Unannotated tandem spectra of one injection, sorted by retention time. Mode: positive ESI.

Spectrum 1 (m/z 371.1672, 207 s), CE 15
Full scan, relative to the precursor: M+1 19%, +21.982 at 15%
150.0611, 949 / 163.1270, 887 / 180.1040, 674 / 189.0684, 999 / 195.1361, 888 / 195.1505, 687 / 199.0225, 874 / 202.0760, 762 / 237.0778, 674 / 371.1707, 974

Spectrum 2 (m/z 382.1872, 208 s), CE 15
105.0716, 686 / 125.9787, 686 / 147.0842, 641 / 153.0749, 611 / 175.1237, 924 / 185.0989, 626 / 194.0793, 731 / 261.1062, 850 / 367.1358, 999 / 382.1912, 745

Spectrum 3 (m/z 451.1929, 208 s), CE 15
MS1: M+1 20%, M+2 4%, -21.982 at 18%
137.0563, 81 / 142.9443, 102 / 159.0152, 136 / 199.0225, 77 / 203.0704, 110 / 273.0829, 77 / 274.1426, 124 / 275.1628, 999 / 279.1938, 137 / 365.1349, 88

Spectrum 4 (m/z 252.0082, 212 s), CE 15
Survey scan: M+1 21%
109.0820, 435 / 133.9135, 705 / 149.9057, 801 / 150.9101, 999 / 151.9200, 528 / 152.9098, 524 / 153.0683, 388 / 165.0038, 411 / 178.9080, 400 / 237.0909, 376

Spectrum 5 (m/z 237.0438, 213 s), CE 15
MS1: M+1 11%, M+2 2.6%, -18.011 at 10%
115.0564, 298 / 132.9051, 999 / 133.9114, 234 / 133.9164, 293 / 149.9064, 797 / 150.9153, 383 / 174.0928, 214 / 177.9016, 474 / 178.0327, 234 / 180.8141, 298

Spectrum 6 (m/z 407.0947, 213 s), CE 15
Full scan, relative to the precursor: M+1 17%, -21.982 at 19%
128.8859, 614 / 140.9589, 685 / 191.0778, 614 / 192.0123, 657 / 204.0093, 771 / 215.1433, 614 / 233.1166, 885 / 235.1684, 999 / 317.9480, 814 / 339.9212, 671

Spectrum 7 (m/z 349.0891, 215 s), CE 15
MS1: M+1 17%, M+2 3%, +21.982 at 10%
195.1444, 999 / 199.0228, 689 / 225.7413, 643 / 251.8056, 896 / 257.7496, 746 / 273.9954, 586 / 276.1817, 620 / 340.8844, 735 / 344.3554, 666 / 349.0851, 746

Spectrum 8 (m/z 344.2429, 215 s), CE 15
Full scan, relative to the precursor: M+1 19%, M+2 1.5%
125.0985, 326 / 136.0535, 835 / 151.0744, 326 / 165.1263, 362 / 173.9985, 300 / 174.0022, 548 / 193.1042, 314 / 195.1172, 366 / 251.1814, 462 / 344.2382, 999

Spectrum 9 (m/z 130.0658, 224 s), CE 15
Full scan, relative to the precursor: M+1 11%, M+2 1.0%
103.0547, 231 / 128.0534, 126 / 128.0658, 99 / 130.0643, 846 / 130.0690, 999

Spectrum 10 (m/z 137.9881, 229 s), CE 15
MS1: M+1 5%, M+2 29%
109.0621, 878 / 115.0540, 454 / 121.0413, 999

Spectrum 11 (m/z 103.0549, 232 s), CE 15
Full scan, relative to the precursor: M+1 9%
103.0577, 999

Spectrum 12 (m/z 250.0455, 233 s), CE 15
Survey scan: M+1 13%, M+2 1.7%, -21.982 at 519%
132.9044, 489 / 133.9080, 68 / 137.0656, 67 / 148.9763, 52 / 149.9068, 999 / 149.9810, 96 / 150.9063, 134 / 150.9144, 104 / 167.9169, 295 / 190.9362, 72

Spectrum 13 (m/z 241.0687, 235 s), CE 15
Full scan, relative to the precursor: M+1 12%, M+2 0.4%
114.8760, 619 / 125.0442, 682 / 127.9572, 523 / 137.0784, 602 / 143.0518, 682 / 146.8812, 523 / 156.9750, 634 / 162.9798, 872 / 172.0900, 852 / 207.1450, 999

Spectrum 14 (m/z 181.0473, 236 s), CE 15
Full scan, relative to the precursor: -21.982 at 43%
100.9594, 500 / 101.9335, 815 / 121.0842, 999 / 139.9929, 446 / 142.0534, 605 / 142.0818, 500 / 157.9010, 473 / 158.0538, 894 / 163.0885, 447 / 166.0334, 657

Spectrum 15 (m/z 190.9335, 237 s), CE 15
116.0599, 541 / 125.9992, 244 / 130.0615, 244 / 130.0681, 474 / 131.0852, 585 / 135.0427, 999 / 144.8764, 277 / 146.0619, 840 / 150.0463, 426 / 174.1312, 575

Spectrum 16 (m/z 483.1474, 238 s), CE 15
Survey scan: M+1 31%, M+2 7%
160.0840, 496 / 176.7934, 253 / 207.2469, 253 / 220.0576, 243 / 259.9996, 360 / 280.1505, 223 / 311.1254, 228 / 397.1457, 289 / 472.0489, 238 / 483.1420, 999

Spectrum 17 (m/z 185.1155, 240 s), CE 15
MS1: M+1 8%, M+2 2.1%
109.0990, 843 / 131.0497, 437 / 131.0860, 807 / 134.0655, 812 / 141.0693, 500 / 158.0983, 468 / 166.0879, 593 / 167.0711, 999

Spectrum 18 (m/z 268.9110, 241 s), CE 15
106.0670, 784 / 145.0623, 618 / 151.9815, 607 / 153.0677, 999 / 155.0731, 569 / 156.0925, 519 / 160.1227, 468 / 209.9435, 898 / 226.0058, 544 / 261.8159, 594

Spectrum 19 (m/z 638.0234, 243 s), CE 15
145.0621, 999 / 187.2022, 500 / 214.0820, 847 / 519.3801, 503 / 534.3422, 727 / 543.3267, 774 / 569.8533, 620 / 613.3658, 892 / 613.8801, 840 / 632.3524, 813

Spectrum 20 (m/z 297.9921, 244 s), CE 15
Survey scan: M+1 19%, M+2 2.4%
105.0696, 608 / 113.9941, 622 / 128.9850, 666 / 149.9104, 739 / 157.0891, 999 / 160.9889, 666 / 209.1088, 796 / 255.1141, 916 / 258.0561, 750 / 286.0440, 811

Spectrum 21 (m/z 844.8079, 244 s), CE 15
239.0392, 767 / 286.1738, 832 / 437.1878, 686 / 481.2115, 545 / 494.2461, 999 / 499.0345, 616 / 560.7871, 555 / 760.7504, 596 / 788.1736, 676 / 831.6273, 515

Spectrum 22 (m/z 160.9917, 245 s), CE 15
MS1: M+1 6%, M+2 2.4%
117.0691, 999 / 118.0424, 387 / 119.0350, 469 / 134.0823, 428 / 148.0733, 610

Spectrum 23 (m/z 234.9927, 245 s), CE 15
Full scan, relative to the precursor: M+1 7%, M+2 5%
132.9045, 999 / 133.0316, 248 / 133.9064, 411 / 133.9135, 273 / 134.8964, 472 / 134.9074, 380 / 149.9057, 349 / 150.9162, 255 / 165.0574, 255 / 195.9137, 335

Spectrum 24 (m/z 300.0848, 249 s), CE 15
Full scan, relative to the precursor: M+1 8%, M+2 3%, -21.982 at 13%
125.0057, 698 / 129.0708, 602 / 134.9777, 805 / 145.0290, 777 / 152.9869, 698 / 156.9933, 793 / 160.0747, 555 / 162.0912, 999 / 169.0805, 619 / 243.1155, 555

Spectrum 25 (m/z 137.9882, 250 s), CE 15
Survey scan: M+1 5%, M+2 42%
137.0807, 999

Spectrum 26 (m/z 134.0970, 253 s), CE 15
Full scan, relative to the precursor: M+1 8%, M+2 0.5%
100.8399, 999

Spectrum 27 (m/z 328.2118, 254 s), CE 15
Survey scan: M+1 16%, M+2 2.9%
107.0882, 88 / 117.0572, 94 / 130.0645, 79 / 146.9663, 79 / 165.0332, 75 / 200.9683, 75 / 204.0656, 92 / 209.8742, 999 / 210.8748, 110 / 227.8833, 323

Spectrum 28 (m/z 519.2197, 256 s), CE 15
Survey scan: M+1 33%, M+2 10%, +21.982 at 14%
106.0655, 36 / 181.0112, 74 / 244.8908, 34 / 245.9414, 36 / 268.9194, 34 / 304.0612, 52 / 312.0114, 43 / 343.1871, 999 / 344.1903, 357 / 519.2168, 449

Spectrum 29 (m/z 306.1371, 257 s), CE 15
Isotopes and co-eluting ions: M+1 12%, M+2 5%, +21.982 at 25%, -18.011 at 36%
107.0870, 166 / 119.9999, 153 / 145.1030, 156 / 148.0015, 142 / 149.0066, 149 / 177.1271, 164 / 209.8726, 999 / 237.0554, 160 / 250.8987, 338 / 292.0812, 195

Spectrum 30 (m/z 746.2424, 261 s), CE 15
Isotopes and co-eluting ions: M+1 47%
135.1157, 556 / 206.0399, 546 / 225.0542, 999 / 267.0658, 939 / 292.0789, 789 / 293.1491, 507 / 382.0708, 682 / 383.0755, 572 / 403.0849, 832 / 435.8186, 517

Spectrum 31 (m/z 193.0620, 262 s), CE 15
101.0396, 599 / 107.0487, 384 / 107.0875, 369 / 108.0918, 507 / 113.9636, 522 / 115.0451, 999 / 137.0605, 369 / 140.0599, 430 / 152.0622, 522 / 169.0909, 784

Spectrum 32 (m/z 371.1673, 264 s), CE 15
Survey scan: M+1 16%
151.0747, 969 / 151.0798, 230 / 163.0067, 242 / 189.0860, 246 / 195.1349, 999 / 195.1409, 499 / 199.0210, 296 / 234.0782, 218 / 280.0887, 520 / 324.2930, 206

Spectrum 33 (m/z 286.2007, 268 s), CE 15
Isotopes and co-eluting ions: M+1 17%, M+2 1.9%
129.0691, 474 / 131.0760, 609 / 148.9922, 410 / 176.8632, 426 / 188.9815, 414 / 189.9373, 413 / 196.0803, 439 / 209.8716, 402 / 227.8838, 999 / 229.8700, 481

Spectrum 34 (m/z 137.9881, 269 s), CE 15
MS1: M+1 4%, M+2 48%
116.9747, 999

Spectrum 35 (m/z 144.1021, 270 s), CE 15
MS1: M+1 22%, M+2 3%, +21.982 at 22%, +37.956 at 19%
102.9289, 192 / 109.8542, 144 / 115.0535, 229 / 117.0722, 424 / 127.0536, 182 / 135.9832, 216 / 144.1022, 999

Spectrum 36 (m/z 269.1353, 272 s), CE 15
123.0119, 683 / 130.0496, 596 / 137.0637, 999 / 140.9835, 508 / 150.9184, 631 / 150.9885, 508 / 158.8830, 719 / 196.1214, 596 / 213.0610, 561 / 225.0583, 596

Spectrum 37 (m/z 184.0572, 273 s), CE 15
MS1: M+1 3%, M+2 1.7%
105.0708, 477 / 114.9102, 818 / 120.0852, 500 / 126.8919, 590 / 128.0638, 522 / 131.0861, 999 / 139.9900, 606 / 141.1088, 545 / 142.0741, 681 / 144.0582, 500

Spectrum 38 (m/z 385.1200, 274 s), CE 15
124.0051, 882 / 136.0488, 882 / 149.0987, 767 / 159.0316, 882 / 209.1508, 786 / 209.9417, 710 / 211.0465, 786 / 211.1272, 999 / 247.0199, 729 / 267.0648, 959

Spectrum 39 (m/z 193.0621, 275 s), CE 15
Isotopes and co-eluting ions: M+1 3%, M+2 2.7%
117.0623, 264 / 136.0995, 256 / 138.0677, 256 / 140.0143, 264 / 165.0717, 304 / 171.8334, 320 / 177.0392, 320 / 179.9722, 999 / 181.1958, 456 / 186.1448, 480

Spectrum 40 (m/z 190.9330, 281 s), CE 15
102.0453, 441 / 108.0803, 558 / 117.0678, 411 / 121.1028, 558 / 131.0606, 999 / 150.0315, 521 / 156.0421, 617

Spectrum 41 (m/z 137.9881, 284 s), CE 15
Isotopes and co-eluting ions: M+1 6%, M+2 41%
103.3706, 709 / 125.9823, 892 / 128.4496, 999

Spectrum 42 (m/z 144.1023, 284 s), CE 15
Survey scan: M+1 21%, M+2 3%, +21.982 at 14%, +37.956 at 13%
133.0904, 142 / 144.1020, 999

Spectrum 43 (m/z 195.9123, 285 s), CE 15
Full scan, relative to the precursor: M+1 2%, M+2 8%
105.0316, 565 / 109.0415, 478 / 113.9640, 673 / 126.0653, 518 / 130.0794, 543 / 138.0914, 434 / 157.0998, 760 / 168.9204, 413 / 180.0124, 999 / 187.0419, 673

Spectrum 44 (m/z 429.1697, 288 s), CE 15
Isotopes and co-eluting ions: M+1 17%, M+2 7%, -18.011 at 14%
123.0131, 258 / 162.0941, 197 / 175.8157, 179 / 191.0768, 351 / 200.0724, 193 / 221.0873, 179 / 255.0882, 177 / 304.0829, 999 / 305.0851, 213 / 333.3566, 167

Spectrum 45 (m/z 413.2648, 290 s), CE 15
109.0328, 263 / 135.1226, 419 / 149.0656, 535 / 222.1139, 426 / 237.1114, 999 / 237.1176, 341 / 247.1397, 279 / 279.1273, 395 / 306.9232, 302 / 413.2685, 535

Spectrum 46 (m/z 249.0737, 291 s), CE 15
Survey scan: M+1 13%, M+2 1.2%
132.9043, 914 / 149.9064, 999 / 150.9160, 318 / 151.9213, 85 / 161.0606, 271 / 167.9176, 487 / 190.9362, 134 / 203.1002, 77 / 203.1072, 82 / 208.9393, 86

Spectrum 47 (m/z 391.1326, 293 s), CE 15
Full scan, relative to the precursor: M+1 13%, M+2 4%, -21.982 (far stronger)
133.9831, 394 / 136.0567, 568 / 150.0274, 358 / 197.0814, 999 / 235.1338, 596 / 241.9926, 449 / 279.2043, 403 / 375.1195, 358 / 375.1353, 495 / 376.1235, 513

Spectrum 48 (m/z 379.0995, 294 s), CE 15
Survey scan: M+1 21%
132.9027, 811 / 170.1275, 735 / 206.0517, 698 / 206.1225, 942 / 217.1610, 773 / 225.1254, 754 / 247.0076, 942 / 279.8581, 999 / 324.1641, 679 / 324.9774, 735

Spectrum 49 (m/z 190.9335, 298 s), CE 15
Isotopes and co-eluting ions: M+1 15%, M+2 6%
107.0492, 262 / 121.0635, 302 / 130.0674, 250 / 132.9041, 408 / 133.1017, 263 / 135.0424, 197 / 135.9573, 313 / 164.0711, 223 / 165.0710, 999

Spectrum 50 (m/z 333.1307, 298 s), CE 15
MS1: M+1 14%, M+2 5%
131.0844, 379 / 132.0477, 367 / 146.1040, 544 / 172.8615, 506 / 173.1003, 443 / 249.8341, 483 / 256.1075, 392 / 271.0586, 341 / 291.1806, 999 / 310.1320, 493

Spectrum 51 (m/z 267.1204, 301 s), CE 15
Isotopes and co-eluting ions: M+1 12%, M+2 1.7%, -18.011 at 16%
134.0397, 317 / 156.8918, 652 / 166.9330, 682 / 174.0020, 382 / 175.1469, 309 / 180.9192, 430 / 192.9098, 268 / 193.1362, 439 / 199.1075, 284 / 267.1194, 999

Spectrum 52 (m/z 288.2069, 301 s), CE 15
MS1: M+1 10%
107.0838, 821 / 123.9621, 577 / 144.1009, 999 / 173.1223, 593 / 210.8787, 608 / 218.0026, 653 / 219.1370, 638 / 228.1309, 775 / 229.1378, 653 / 288.2080, 617

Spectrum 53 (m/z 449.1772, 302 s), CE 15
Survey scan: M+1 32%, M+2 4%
115.0536, 41 / 123.0427, 78 / 133.0652, 44 / 143.0499, 75 / 147.0447, 94 / 189.0549, 522 / 190.0558, 45 / 274.1431, 611 / 275.1428, 73 / 449.1775, 999

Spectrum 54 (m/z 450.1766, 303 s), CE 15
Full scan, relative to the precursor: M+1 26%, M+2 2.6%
115.0539, 150 / 123.0471, 114 / 133.0662, 187 / 152.1037, 165 / 161.0615, 230 / 189.0560, 739 / 190.0573, 200 / 274.1432, 999 / 277.1789, 142 / 356.8321, 125

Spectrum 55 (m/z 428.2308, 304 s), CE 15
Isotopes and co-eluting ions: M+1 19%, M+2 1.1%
244.2471, 126 / 255.1592, 184 / 264.9940, 162 / 265.1876, 130 / 273.2666, 144 / 315.8129, 364 / 341.0415, 171 / 374.3773, 155 / 423.9691, 155 / 428.2281, 999

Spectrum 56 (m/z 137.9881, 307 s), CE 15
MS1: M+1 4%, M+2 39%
101.1242, 823 / 110.0717, 999

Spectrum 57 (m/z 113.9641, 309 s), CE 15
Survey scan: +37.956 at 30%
103.9938, 288 / 104.8968, 999 / 109.9541, 634

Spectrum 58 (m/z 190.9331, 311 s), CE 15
112.8609, 559 / 114.8567, 799 / 117.9242, 519 / 124.9675, 899 / 126.1320, 619 / 129.0709, 999 / 135.0397, 519 / 137.9542, 480 / 179.1592, 599 / 189.0590, 619

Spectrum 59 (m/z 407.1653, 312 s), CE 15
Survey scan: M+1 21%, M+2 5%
179.0179, 467 / 199.0385, 477 / 217.1315, 303 / 229.9859, 590 / 231.1333, 729 / 231.1401, 360 / 233.0255, 999 / 233.1097, 319 / 234.0227, 311 / 360.3151, 319

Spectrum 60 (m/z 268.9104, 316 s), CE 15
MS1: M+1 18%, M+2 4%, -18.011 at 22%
128.8682, 553 / 128.9311, 707 / 129.0693, 461 / 132.9037, 507 / 133.9134, 798 / 141.0378, 799 / 153.0724, 999 / 165.1279, 661 / 167.9388, 415 / 185.0293, 876

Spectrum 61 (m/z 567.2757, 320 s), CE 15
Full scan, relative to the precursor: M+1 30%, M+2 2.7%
373.2319, 38 / 391.2448, 999 / 392.2474, 268 / 563.0370, 31 / 567.2744, 261

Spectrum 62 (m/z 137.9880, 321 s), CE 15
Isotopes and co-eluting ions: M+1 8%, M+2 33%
100.9570, 200 / 123.0432, 346 / 124.0529, 999

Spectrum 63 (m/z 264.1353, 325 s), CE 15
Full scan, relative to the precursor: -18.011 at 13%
116.0567, 318 / 133.9129, 999 / 135.0801, 233 / 150.0467, 233 / 151.0751, 914 / 151.9229, 654 / 156.8915, 298 / 172.8746, 233 / 225.0529, 253 / 245.1233, 240

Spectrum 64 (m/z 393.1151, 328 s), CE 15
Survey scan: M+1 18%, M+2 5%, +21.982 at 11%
170.0604, 271 / 196.9927, 201 / 203.0343, 123 / 204.0113, 139 / 204.9784, 207 / 215.1120, 262 / 217.0842, 999 / 236.9814, 133 / 247.0094, 126 / 393.1137, 168

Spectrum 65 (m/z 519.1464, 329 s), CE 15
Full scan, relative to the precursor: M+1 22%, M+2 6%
218.1227, 999 / 308.1826, 999 / 323.2980, 775 / 343.1164, 877 / 343.2206, 918 / 367.1313, 918 / 384.0781, 795 / 431.8234, 877 / 433.7206, 856 / 501.1161, 816

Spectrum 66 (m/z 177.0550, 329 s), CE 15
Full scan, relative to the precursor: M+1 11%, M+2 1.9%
115.0555, 227 / 117.0666, 394 / 120.0794, 454 / 120.9540, 242 / 124.0490, 772 / 136.0194, 999 / 137.9881, 438 / 138.9299, 484 / 148.0996, 333 / 151.0554, 257

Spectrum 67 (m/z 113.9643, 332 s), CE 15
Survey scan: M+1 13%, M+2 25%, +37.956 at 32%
114.0673, 999

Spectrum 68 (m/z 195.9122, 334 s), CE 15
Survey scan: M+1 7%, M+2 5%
113.9638, 999 / 117.0701, 521 / 119.0851, 441 / 128.0608, 474 / 133.0424, 721 / 141.0737, 441 / 152.0622, 601 / 154.9038, 641 / 168.0863, 461 / 193.0159, 441

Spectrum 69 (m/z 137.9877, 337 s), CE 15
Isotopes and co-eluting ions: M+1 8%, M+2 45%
100.5941, 339 / 102.3244, 242 / 115.0583, 593 / 131.3826, 999

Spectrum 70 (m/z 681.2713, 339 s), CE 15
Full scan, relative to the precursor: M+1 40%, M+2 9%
200.8025, 42 / 203.0567, 55 / 361.0740, 999 / 362.0724, 160 / 362.0825, 56 / 448.6564, 51 / 541.7897, 41 / 586.4341, 65 / 666.3032, 39 / 681.2693, 516

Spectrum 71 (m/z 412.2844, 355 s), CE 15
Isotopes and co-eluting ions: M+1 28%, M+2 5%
107.0857, 656 / 119.0839, 881 / 128.0641, 686 / 143.0868, 746 / 147.1168, 820 / 197.9756, 939 / 235.1668, 646 / 237.1447, 999 / 282.1083, 835 / 384.8015, 701

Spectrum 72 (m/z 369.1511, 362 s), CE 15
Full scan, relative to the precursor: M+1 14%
133.0340, 671 / 175.0103, 760 / 188.0861, 656 / 193.0586, 671 / 207.0410, 671 / 251.0648, 790 / 284.7650, 999 / 287.3107, 865 / 313.0711, 760 / 319.1505, 656

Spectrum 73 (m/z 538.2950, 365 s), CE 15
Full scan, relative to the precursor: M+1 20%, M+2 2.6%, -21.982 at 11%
148.9796, 83 / 265.0695, 72 / 273.1045, 119 / 297.0786, 67 / 337.0955, 65 / 361.2592, 68 / 366.1480, 72 / 419.0483, 72 / 523.6770, 67 / 538.2937, 999

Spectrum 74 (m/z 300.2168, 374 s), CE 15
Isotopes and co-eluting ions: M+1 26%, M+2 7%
120.0845, 745 / 121.1004, 967 / 123.0447, 714 / 151.1151, 824 / 155.0881, 714 / 188.0701, 777 / 209.0837, 919 / 213.0914, 856 / 254.1645, 999 / 300.2176, 872

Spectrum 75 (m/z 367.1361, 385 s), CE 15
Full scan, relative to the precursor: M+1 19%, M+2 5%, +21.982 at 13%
115.0551, 390 / 137.0286, 302 / 169.1037, 275 / 181.8900, 340 / 203.0718, 197 / 204.0752, 261 / 206.9569, 258 / 339.9999, 221 / 358.7355, 312 / 367.1368, 999

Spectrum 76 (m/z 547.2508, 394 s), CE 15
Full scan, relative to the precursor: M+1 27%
140.1065, 999 / 315.0730, 155 / 331.1206, 197 / 371.2212, 525 / 373.1950, 212 / 375.1704, 233 / 375.1790, 576 / 375.2130, 517 / 525.6968, 330 / 547.2483, 205

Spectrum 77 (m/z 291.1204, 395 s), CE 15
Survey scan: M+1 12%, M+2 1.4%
145.1026, 313 / 159.0535, 158 / 165.1307, 183 / 177.0925, 289 / 193.0564, 172 / 217.0886, 190 / 217.1245, 257 / 219.0253, 999 / 225.0822, 215 / 234.1053, 165

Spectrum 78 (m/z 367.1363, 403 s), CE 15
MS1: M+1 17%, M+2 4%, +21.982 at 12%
163.0755, 454 / 185.0595, 388 / 207.0053, 339 / 214.1741, 355 / 235.1452, 380 / 243.0727, 330 / 271.2005, 999 / 271.2088, 347 / 296.1539, 496 / 357.1747, 363

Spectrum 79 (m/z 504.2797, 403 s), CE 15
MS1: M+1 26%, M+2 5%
101.9646, 146 / 156.0143, 118 / 328.1883, 35 / 329.1720, 999 / 330.1779, 160 / 504.2797, 150

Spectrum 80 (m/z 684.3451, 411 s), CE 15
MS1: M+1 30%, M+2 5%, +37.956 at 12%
156.9795, 683 / 186.9792, 460 / 232.0531, 486 / 333.2091, 500 / 411.2115, 592 / 477.2097, 473 / 512.2810, 565 / 575.7613, 723 / 626.6993, 999 / 664.2891, 486

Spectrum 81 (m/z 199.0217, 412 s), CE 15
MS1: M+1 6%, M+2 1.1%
115.0539, 999 / 116.0581, 749 / 128.9877, 368 / 129.0728, 421 / 130.0799, 723 / 131.0858, 342 / 141.0341, 342 / 156.0953, 526 / 157.1055, 460 / 169.0840, 539

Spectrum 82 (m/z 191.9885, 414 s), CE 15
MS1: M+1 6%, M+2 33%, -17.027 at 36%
107.0498, 361 / 110.9993, 599 / 112.9986, 762 / 131.0889, 491 / 134.0740, 659 / 135.0417, 999 / 144.0933, 361 / 151.0557, 400 / 165.0670, 387 / 179.0884, 349

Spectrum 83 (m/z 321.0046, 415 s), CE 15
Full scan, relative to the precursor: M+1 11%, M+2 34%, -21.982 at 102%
112.9959, 999 / 129.0702, 575 / 186.9165, 560 / 190.0369, 530 / 205.0491, 530 / 215.9335, 575 / 251.1342, 620 / 253.9099, 636 / 257.1581, 772 / 278.1224, 696

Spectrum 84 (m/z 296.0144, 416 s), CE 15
107.0874, 246 / 119.0880, 611 / 133.0929, 253 / 145.1006, 999 / 167.0853, 274 / 171.1157, 392 / 173.1079, 253 / 175.1522, 302 / 197.0284, 232 / 225.1507, 274

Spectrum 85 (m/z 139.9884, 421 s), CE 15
121.0670, 999 / 128.0614, 651

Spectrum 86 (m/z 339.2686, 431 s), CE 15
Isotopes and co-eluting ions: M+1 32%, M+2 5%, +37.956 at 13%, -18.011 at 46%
117.0690, 654 / 145.1017, 531 / 147.0776, 999 / 171.1181, 638 / 187.1466, 617 / 190.0099, 829 / 211.8230, 617 / 215.2303, 595 / 296.0181, 638 / 321.2570, 829

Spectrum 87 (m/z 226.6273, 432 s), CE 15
128.0484, 230 / 135.1048, 136 / 139.0868, 167 / 142.0795, 173 / 147.1243, 178 / 157.0830, 162 / 159.1193, 131 / 169.1596, 999 / 171.1159, 251 / 172.9743, 120

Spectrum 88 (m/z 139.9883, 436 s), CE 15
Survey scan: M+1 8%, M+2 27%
135.1039, 999

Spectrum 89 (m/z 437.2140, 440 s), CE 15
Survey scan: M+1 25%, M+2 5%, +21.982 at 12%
109.1031, 570 / 187.1101, 888 / 196.0882, 555 / 227.1110, 870 / 236.1070, 574 / 265.1183, 629 / 277.1736, 999 / 279.2282, 703 / 336.1325, 703 / 353.1385, 610

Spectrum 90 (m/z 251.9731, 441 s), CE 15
107.0873, 803 / 109.0756, 693 / 111.0825, 760 / 140.1091, 565 / 143.0862, 782 / 144.0898, 608 / 145.1043, 565 / 149.0978, 586 / 185.1338, 999 / 194.0498, 673

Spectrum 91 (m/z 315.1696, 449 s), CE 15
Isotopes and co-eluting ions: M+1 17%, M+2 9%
101.9750, 475 / 103.0532, 537 / 135.1178, 452 / 142.9478, 475 / 158.0428, 500 / 161.9215, 475 / 174.0982, 452 / 186.0848, 999 / 232.9423, 523 / 276.2027, 547

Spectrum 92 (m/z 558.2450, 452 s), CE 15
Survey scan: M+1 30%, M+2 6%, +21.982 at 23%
142.9402, 370 / 215.1455, 262 / 220.9366, 347 / 288.1671, 370 / 338.7740, 262 / 339.0551, 301 / 367.1315, 270 / 438.2929, 542 / 438.3005, 999 / 439.3192, 316

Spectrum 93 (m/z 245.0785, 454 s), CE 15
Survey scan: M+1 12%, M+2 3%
115.0963, 476 / 145.0413, 476 / 150.0908, 690 / 185.0989, 904 / 203.0883, 595 / 208.2073, 357 / 224.8426, 380 / 228.1712, 999

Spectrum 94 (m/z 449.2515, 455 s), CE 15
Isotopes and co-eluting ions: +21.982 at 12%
107.0831, 78 / 185.0409, 84 / 248.8864, 82 / 347.1423, 102 / 348.1877, 72 / 365.8763, 78 / 375.1765, 84 / 415.3233, 84 / 431.2400, 432 / 449.2498, 999

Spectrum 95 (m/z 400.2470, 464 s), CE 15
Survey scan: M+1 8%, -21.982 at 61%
133.1027, 48 / 159.0417, 34 / 214.8287, 52 / 239.7858, 193 / 280.2202, 35 / 293.0852, 45 / 357.0726, 53 / 359.1603, 33 / 374.0655, 53 / 400.2464, 999

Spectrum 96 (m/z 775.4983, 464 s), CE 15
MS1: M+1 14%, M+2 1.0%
184.8872, 215 / 365.0760, 282 / 398.2385, 999 / 399.2488, 458 / 420.9572, 226 / 447.7442, 282 / 459.7155, 215 / 483.7593, 277 / 670.3715, 282 / 744.9993, 705

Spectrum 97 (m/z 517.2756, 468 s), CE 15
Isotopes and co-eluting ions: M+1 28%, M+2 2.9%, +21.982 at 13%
184.8843, 616 / 216.0266, 808 / 234.1187, 618 / 298.3111, 975 / 306.1458, 999 / 327.9717, 737 / 341.2402, 927 / 344.2176, 714 / 435.1725, 975 / 459.1658, 927

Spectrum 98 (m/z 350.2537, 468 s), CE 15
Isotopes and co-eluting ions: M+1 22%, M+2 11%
107.0470, 296 / 113.0405, 222 / 115.0571, 321 / 115.0933, 999 / 116.0990, 321 / 142.8941, 197 / 232.1733, 432 / 239.2124, 234 / 267.2079, 567 / 350.2531, 296

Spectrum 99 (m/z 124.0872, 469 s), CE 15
124.0855, 999

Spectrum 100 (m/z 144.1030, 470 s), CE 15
102.9533, 999 / 103.9982, 766 / 111.9037, 934 / 111.9684, 800 / 121.1091, 737 / 121.1524, 655 / 135.8808, 897 / 136.0812, 603 / 138.8181, 670 / 144.1061, 770

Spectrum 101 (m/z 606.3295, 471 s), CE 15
336.1425, 125 / 378.7926, 105 / 459.9341, 122 / 481.0508, 113 / 497.5025, 91 / 498.3732, 122 / 561.4058, 111 / 565.0126, 96 / 604.3786, 122 / 606.3281, 999

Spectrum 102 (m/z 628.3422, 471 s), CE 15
156.0450, 567 / 229.1323, 552 / 281.1590, 507 / 353.7328, 477 / 366.4034, 701 / 401.0947, 492 / 449.7822, 581 / 547.3878, 611 / 596.9567, 671 / 628.3433, 999

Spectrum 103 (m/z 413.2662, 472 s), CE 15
109.1031, 169 / 119.0856, 999 / 232.1199, 269 / 238.1581, 223 / 269.1907, 246 / 288.8390, 300 / 296.7875, 338 / 300.8776, 392 / 377.4150, 192 / 413.2661, 177

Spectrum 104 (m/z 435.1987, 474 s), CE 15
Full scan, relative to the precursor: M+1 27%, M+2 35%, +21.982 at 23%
134.9528, 640 / 171.8438, 563 / 192.0790, 577 / 229.8073, 922 / 312.8006, 999 / 337.4073, 640 / 361.2364, 577 / 385.7247, 717 / 390.2775, 781 / 418.8099, 653

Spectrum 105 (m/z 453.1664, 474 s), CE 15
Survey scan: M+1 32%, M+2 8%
186.8183, 500 / 218.9162, 421 / 258.0912, 546 / 281.1501, 999 / 413.2623, 905 / 420.7368, 796 / 434.5071, 437 / 437.2769, 546 / 447.4308, 453 / 453.1686, 695

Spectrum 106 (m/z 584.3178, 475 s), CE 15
153.0666, 143 / 244.1609, 169 / 286.8394, 235 / 318.2070, 152 / 334.0528, 195 / 352.9538, 161 / 362.7604, 148 / 445.4958, 152 / 549.7678, 265 / 584.3115, 999

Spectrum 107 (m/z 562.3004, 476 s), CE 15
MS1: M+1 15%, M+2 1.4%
124.0255, 488 / 223.0991, 720 / 255.2370, 627 / 338.1061, 488 / 351.9353, 534 / 362.7710, 534 / 386.7675, 651 / 392.4491, 999 / 437.2761, 837 / 480.9096, 859

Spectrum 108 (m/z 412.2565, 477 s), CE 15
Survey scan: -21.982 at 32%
141.0712, 999 / 188.1465, 520 / 215.1792, 582 / 270.2682, 479 / 286.9292, 666 / 294.7983, 603 / 307.2953, 603 / 310.1287, 687 / 320.2570, 833 / 412.2599, 687

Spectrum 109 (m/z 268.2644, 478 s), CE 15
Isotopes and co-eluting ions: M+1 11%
122.9106, 589 / 127.0548, 589 / 144.0427, 999 / 175.2009, 696 / 203.9019, 642 / 206.1315, 731 / 219.2078, 749 / 234.1987, 606 / 251.1408, 749 / 266.1072, 678

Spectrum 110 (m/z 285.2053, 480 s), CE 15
108.0534, 547 / 133.0625, 785 / 147.0801, 500 / 156.8895, 547 / 166.0451, 452 / 200.1470, 524 / 209.8727, 999 / 212.1190, 761 / 217.1329, 595 / 247.0131, 714

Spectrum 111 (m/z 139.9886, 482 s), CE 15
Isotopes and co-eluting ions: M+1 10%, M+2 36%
107.9918, 701 / 125.0490, 999 / 126.9241, 319 / 127.0555, 468 / 130.1639, 765 / 131.9078, 340 / 133.8477, 574 / 135.8471, 446 / 136.1271, 446 / 137.1400, 404

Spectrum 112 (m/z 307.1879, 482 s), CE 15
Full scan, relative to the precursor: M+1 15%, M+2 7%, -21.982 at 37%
123.1203, 416 / 137.0731, 975 / 166.0842, 812 / 190.1776, 645 / 192.8733, 937 / 202.0399, 999 / 209.8751, 520 / 210.8715, 458 / 246.2199, 395 / 263.1363, 687

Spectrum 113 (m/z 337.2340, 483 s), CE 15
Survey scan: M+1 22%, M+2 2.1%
127.0364, 111 / 139.0411, 104 / 155.1390, 99 / 166.0135, 95 / 213.1389, 86 / 253.1491, 168 / 258.1964, 151 / 262.1269, 151 / 319.2200, 99 / 337.2363, 999

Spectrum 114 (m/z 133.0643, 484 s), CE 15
113.7211, 999 / 119.9557, 484 / 133.0625, 534

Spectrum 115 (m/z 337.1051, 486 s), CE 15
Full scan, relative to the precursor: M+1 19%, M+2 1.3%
225.2698, 571 / 248.2549, 907 / 292.8668, 530 / 309.9023, 550 / 318.7121, 836 / 327.2930, 510 / 329.6560, 999 / 329.7552, 601 / 330.3856, 662 / 337.1077, 897

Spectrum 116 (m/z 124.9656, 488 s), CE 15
124.0882, 999

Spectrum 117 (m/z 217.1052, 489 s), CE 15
115.0555, 869 / 117.0572, 999 / 119.0854, 956 / 175.0963, 608 / 200.0641, 782 / 201.1165, 652 / 202.0774, 999

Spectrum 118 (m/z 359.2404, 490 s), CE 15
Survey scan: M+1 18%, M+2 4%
231.1370, 5 / 265.9680, 6 / 276.3338, 5 / 291.1415, 6 / 334.0568, 5 / 359.2409, 999

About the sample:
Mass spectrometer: Waters SYNAPT G2-S
